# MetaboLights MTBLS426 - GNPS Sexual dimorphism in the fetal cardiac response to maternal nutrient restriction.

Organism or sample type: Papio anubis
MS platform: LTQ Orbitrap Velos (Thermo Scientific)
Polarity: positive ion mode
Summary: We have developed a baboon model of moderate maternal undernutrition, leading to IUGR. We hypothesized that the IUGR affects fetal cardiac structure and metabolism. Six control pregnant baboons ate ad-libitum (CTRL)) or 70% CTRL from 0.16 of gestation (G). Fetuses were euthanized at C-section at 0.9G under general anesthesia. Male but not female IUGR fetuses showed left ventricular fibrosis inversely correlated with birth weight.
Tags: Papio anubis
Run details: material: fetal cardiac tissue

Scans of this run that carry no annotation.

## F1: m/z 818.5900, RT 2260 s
184.027:20
577.405:3
633.553:7
635.604:8
677.647:15
678.596:55
717.915:4
718.608:100
759.525:97
775.641:7
782.705:14
784.849:6
786.670:4
800.659:99

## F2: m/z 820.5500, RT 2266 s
146.982:7
184.073:52
637.479:100
679.490:3
761.471:11

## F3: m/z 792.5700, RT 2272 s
184.009:26
651.717:6
756.734:4
758.689:29
760.665:4
774.699:100

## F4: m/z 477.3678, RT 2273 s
151.096:8
213.099:13
251.069:6
313.291:6
329.353:6
341.275:77
342.315:6
345.245:6
361.256:6
363.021:8
371.410:8
403.292:6
409.350:66
412.460:9
417.279:25
418.177:6
419.213:37
426.271:8
427.455:20
428.345:6
431.397:6
441.450:100
445.409:50
448.228:6
459.418:82
460.410:40
461.524:6
468.366:8

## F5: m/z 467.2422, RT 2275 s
153.034:10
155.065:10
184.135:18
241.184:7
249.251:9
295.349:20
314.349:9
325.275:8
335.404:8
382.471:52
383.393:15
387.227:8
392.473:17
393.410:16
407.404:24
409.411:12
414.991:9
418.024:34
420.973:10
422.770:25
425.856:8
431.319:19
432.672:13
437.708:21
448.513:53
449.490:100
458.913:37
459.536:7

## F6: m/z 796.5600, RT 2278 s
184.073:100
613.479:15
737.471:12
778.502:8

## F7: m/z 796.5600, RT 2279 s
184.033:41
376.335:3
512.292:5
530.431:6
613.625:10
655.633:15
698.703:15
736.689:8
737.627:86
753.690:3
760.667:5
778.640:100
779.770:3

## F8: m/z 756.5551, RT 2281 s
183.987:100
493.449:3
533.461:13
614.754:4
615.563:67
656.505:5
697.617:4
738.611:20

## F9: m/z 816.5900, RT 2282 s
184.023:23
341.351:6
392.416:10
425.431:3
519.625:4
548.410:4
602.563:3
631.748:3
639.575:8
642.661:4
657.612:12
675.624:30
676.678:4
716.658:3
737.509:4
739.500:4
755.683:7
757.690:4
773.645:3
780.630:16
782.626:12
784.649:12
798.664:100

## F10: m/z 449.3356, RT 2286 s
125.003:4
169.157:4
183.103:6
201.136:4
239.020:3
273.229:3
287.146:6
293.049:7
311.207:3
337.253:4
339.198:4
367.086:4
371.114:4
373.382:6
375.405:6
383.776:7
389.190:18
391.320:19
393.394:6
403.484:16
411.262:4
413.413:8
419.423:6
421.663:5
431.379:100
432.379:7
433.375:7
440.515:15

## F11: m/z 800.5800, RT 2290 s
183.977:12
641.620:7
659.589:21
740.596:6
741.606:5
764.529:6
782.607:100

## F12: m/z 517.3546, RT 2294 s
109.035:4
169.049:4
193.051:3
269.295:5
271.201:5
278.997:4
307.236:4
325.372:6
358.289:11
376.350:7
423.334:5
441.436:10
443.343:8
459.322:6
461.431:12
467.442:13
473.479:6
475.400:4
479.913:7
485.549:20
496.512:7
499.453:100
501.229:11

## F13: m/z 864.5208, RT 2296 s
95.085:5
97.101:3
99.044:5
109.101:3
123.117:6
151.111:4
173.081:7
184.073:16
264.136:3
267.268:5
310.310:5
341.305:28
395.314:9
439.341:100
485.346:9
681.503:19
805.495:6

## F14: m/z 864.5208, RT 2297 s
341.324:48
366.209:3
395.419:5
410.308:4
439.382:100
449.447:4
453.463:7
485.416:30
515.472:5
529.371:6
557.497:5
562.409:13
580.453:19
626.464:15
652.540:3
681.553:3
688.625:4
698.429:40
706.426:10
723.588:7
724.591:3
805.587:22
821.688:3
846.601:17

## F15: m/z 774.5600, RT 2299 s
184.034:25
184.991:4
633.674:16
756.725:100

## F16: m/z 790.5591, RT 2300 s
183.981:14
406.355:4
605.665:23
649.637:21
650.495:7
690.648:3
731.692:4
754.740:15
756.690:29
758.790:5
772.662:100

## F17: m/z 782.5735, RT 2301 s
183.969:100
391.315:4
514.385:4
641.572:85
723.583:10
739.650:3
764.037:6
764.652:43

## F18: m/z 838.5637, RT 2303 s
146.981:8
164.008:9
184.073:100
204.039:5
340.227:4
341.305:21
358.238:6
369.278:6
512.234:5
553.381:7
567.403:9
579.403:7
597.416:5
609.413:4
637.480:7
653.548:12
655.490:100
679.492:11
691.389:6
697.498:37
698.529:5
707.389:4
715.502:6
778.503:10
779.481:27
795.476:12
796.514:6
838.573:12

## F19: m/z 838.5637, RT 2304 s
341.337:7
369.387:4
512.429:5
530.354:4
572.379:5
585.508:5
653.694:77
655.738:11
669.684:8
679.750:9
694.592:14
697.692:32
698.636:6
708.591:5
715.756:17
720.575:6
750.723:13
761.701:8
777.783:5
778.734:33
779.658:100
780.537:8
795.702:43
796.728:24
802.646:11
806.848:5
820.733:49
821.763:8

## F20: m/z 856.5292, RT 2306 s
310.326:12
341.329:74
425.406:61
451.513:8
516.287:7
585.650:7
588.491:8
589.602:13
606.506:11
671.646:100
672.296:9
679.634:11
695.616:7
696.637:17
697.741:11
708.542:11
710.584:14
715.643:23
738.677:9
796.645:18
797.592:12
798.675:8
804.720:9
813.615:7
820.598:20
822.771:15
824.704:10
838.662:57

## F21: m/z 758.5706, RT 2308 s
184.019:86
518.439:43
617.638:17
699.689:14
740.658:100

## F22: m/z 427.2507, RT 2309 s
129.083:8
165.067:14
178.949:40
185.169:12
194.897:44
203.141:6
210.980:10
241.246:7
247.138:47
261.095:52
263.166:20
265.054:11
269.240:100
277.090:22
279.079:24
287.233:28
311.362:6
315.350:14
329.234:63
330.154:7
345.198:17
347.225:19
367.277:27
368.367:6
369.360:7
395.457:11
409.399:52
410.402:12

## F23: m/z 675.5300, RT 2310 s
125.000:4
184.073:100
185.077:29
186.077:14

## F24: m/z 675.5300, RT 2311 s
183.983:100
185.051:34
185.992:20
534.514:6
578.620:6
657.655:25
658.612:4

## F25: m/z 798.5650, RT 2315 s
183.992:64
615.613:10
639.604:5
657.661:25
658.634:4
699.698:8
700.697:5
738.719:17
739.634:100
762.619:4
779.724:26
780.655:93

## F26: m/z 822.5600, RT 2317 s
184.073:100
639.495:39
681.506:5
763.488:24
822.564:13

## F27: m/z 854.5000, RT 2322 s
587.557:24
613.586:6
626.597:3
628.515:4
651.671:5
664.621:3
668.628:3
669.685:60
676.503:24
694.554:100
695.803:3
708.535:86
709.625:5
713.643:9
718.546:3
731.678:5
737.531:5
754.622:3
756.734:3
793.651:4
794.729:8
795.701:10
811.610:20
822.757:6
836.669:19

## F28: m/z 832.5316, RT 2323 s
341.356:62
395.353:5
453.511:6
465.451:10
505.472:6
517.490:6
518.740:7
519.508:100
531.480:33
545.541:21
547.499:13
555.515:15
557.501:5
573.549:27
642.496:68
654.546:28
655.628:6
659.558:5
660.515:13
672.506:23
673.604:9
678.526:6
686.549:16
691.600:35
696.561:10
697.547:12
796.630:6
814.620:33

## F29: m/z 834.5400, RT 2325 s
341.350:45
343.398:15
519.526:45
520.536:57
521.567:100
531.625:16
532.610:13
533.520:27
547.622:24
549.576:16
557.649:26
574.679:19
575.660:44
642.739:14
643.580:37
644.569:88
649.645:47
656.624:33
662.551:20
674.611:33
675.615:16
688.663:28
693.665:77
698.628:20
699.639:14
716.751:15
775.705:33
816.686:91

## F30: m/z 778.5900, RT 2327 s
125.000:3
184.073:100
185.077:16
186.078:6
340.167:6
340.227:7
341.305:7
512.240:7
637.481:5

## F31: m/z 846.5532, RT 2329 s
184.073:100
594.376:5
663.495:54
705.506:4
787.488:11

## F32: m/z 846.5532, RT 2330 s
184.013:9
594.606:45
640.516:41
654.612:15
661.802:3
663.652:7
705.701:9
786.738:3
787.676:100
788.529:3
803.738:5
814.750:6
828.677:17

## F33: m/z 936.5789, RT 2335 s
505.484:14
616.499:13
640.068:10
646.290:14
686.436:13
697.731:10
752.066:10
776.631:20
780.754:18
796.358:15
809.307:11
811.682:11
813.462:12
814.522:11
820.627:11
834.630:22
838.391:33
851.434:22
874.574:10
875.893:15
876.865:41
877.876:47
879.202:13
893.874:20
899.770:10
906.687:11
918.740:100
927.993:33

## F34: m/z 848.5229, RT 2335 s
173.081:16
184.073:100
185.077:4
219.086:5
294.315:4
341.305:8
392.292:7
665.509:27
789.504:7

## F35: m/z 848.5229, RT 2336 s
184.097:12
341.356:29
392.351:93
439.531:26
477.522:10
546.402:5
564.566:22
580.414:5
592.573:7
595.528:8
596.628:8
610.555:13
641.805:8
642.561:5
663.638:5
664.679:4
665.657:9
682.609:25
690.705:6
707.621:17
761.653:5
788.748:14
789.670:100
790.702:5
805.673:9
812.762:8
816.762:39
830.700:70

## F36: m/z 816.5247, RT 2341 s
184.075:26
294.341:3
341.421:7
364.404:4
392.401:22
519.509:8
530.468:3
548.297:8
631.788:3
639.734:6
642.511:10
657.709:9
675.680:27
676.681:4
716.715:5
739.671:6
757.741:7
764.706:8
780.747:11
782.696:16
784.683:13
798.675:100

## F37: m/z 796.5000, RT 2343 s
184.073:100
340.167:3
341.305:4
439.341:4
613.478:10
655.491:3
737.470:6
778.501:12

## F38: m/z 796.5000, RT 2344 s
184.001:24
341.363:3
376.317:4
439.435:4
512.303:7
530.344:9
613.565:5
655.597:12
678.530:4
696.509:3
698.651:23
708.538:3
736.599:11
737.590:38
753.584:4
760.651:5
778.628:100

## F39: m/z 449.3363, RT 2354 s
135.112:4
151.170:7
183.012:4
194.236:4
205.167:3
211.086:5
221.143:4
267.226:3
290.192:4
291.173:4
295.238:9
305.378:5
307.330:6
308.701:8
315.394:3
336.697:3
360.005:3
389.435:26
405.482:17
406.667:4
413.461:12
419.157:9
420.166:6
421.484:14
431.441:100
433.185:25
441.057:14

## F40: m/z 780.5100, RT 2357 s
184.013:33
557.537:19
639.599:100
680.651:4
721.622:11
762.654:31

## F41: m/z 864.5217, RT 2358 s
95.085:4
99.044:6
109.101:4
123.117:4
142.027:3
151.112:4
173.081:7
184.073:16
264.137:4
267.268:4
310.310:5
341.305:26
395.315:8
439.342:100
485.346:10
681.506:26
805.503:7

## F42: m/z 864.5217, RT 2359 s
341.335:49
395.360:7
410.419:4
439.392:100
453.413:8
485.427:31
499.519:4
511.405:5
529.489:6
557.529:4
562.415:15
580.414:20
626.428:17
681.580:3
698.387:37
706.534:16
723.607:9
804.681:6
805.688:33
806.780:3
846.601:17

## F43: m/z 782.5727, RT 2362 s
183.964:57
524.339:3
542.363:59
623.563:4
641.588:61
723.578:6
764.623:100

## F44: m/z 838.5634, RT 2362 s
120.966:12
145.998:6
146.981:7
160.997:12
164.009:9
184.073:100
204.039:22
247.033:8
340.165:7
341.304:30
358.238:9
369.277:6
376.250:7
439.340:5
512.240:8
567.404:11
611.335:6
637.485:6
653.553:7
655.491:51
679.490:10
691.396:9
697.499:17
698.538:7
778.499:11
779.480:9
795.480:6
796.509:6

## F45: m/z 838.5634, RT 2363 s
341.394:14
369.416:9
512.412:7
530.457:11
652.596:8
653.697:95
654.548:10
655.674:10
661.804:7
669.629:10
679.624:21
694.631:8
697.654:59
698.708:14
715.736:32
750.656:18
759.699:6
761.699:9
777.773:15
778.762:59
779.641:100
780.597:8
795.609:81
796.661:46
802.668:16
804.774:6
806.754:12
820.718:92

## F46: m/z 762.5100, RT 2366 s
184.085:7
340.303:8
375.394:5
392.391:5
470.413:6
476.372:20
494.340:93
495.321:4
496.379:7
522.503:5
562.734:4
577.617:4
590.611:11
608.761:5
620.614:4
621.612:72
638.649:27
639.619:6
646.724:5
648.695:9
662.569:22
664.743:18
706.731:4
718.767:10
719.662:9
734.744:16
744.675:100
745.714:15

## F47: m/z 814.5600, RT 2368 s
184.062:16
341.342:6
342.117:4
364.314:19
392.395:3
451.442:4
548.311:5
564.475:5
610.456:6
613.612:5
629.642:67
631.701:4
639.314:4
655.727:8
673.601:59
674.622:4
698.594:4
737.656:11
755.555:72
756.624:6
762.853:5
764.768:4
770.674:32
778.659:15
780.668:14
782.733:13
796.626:100
797.658:7

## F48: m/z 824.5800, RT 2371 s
184.006:13
641.723:14
644.719:3
683.610:12
684.723:3
764.748:5
765.661:100
781.698:9
788.822:4
792.677:4
806.715:61

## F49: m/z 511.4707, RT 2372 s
125.117:12
184.107:15
227.975:10
253.057:11
287.170:12
288.000:11
311.316:37
315.371:9
328.939:18
367.287:7
368.442:8
371.382:9
383.319:23
423.479:28
425.436:14
451.352:36
452.306:23
453.219:51
466.190:7
467.359:16
468.694:15
472.907:15
475.542:11
476.345:8
493.518:100
494.490:50
495.397:11
503.191:80

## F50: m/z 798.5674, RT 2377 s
184.021:29
392.337:4
639.661:4
657.629:32
738.739:6
739.630:27
779.765:7
780.679:100

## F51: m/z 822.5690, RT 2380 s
146.982:3
184.073:100
639.494:41
663.494:3
681.506:11
763.487:9
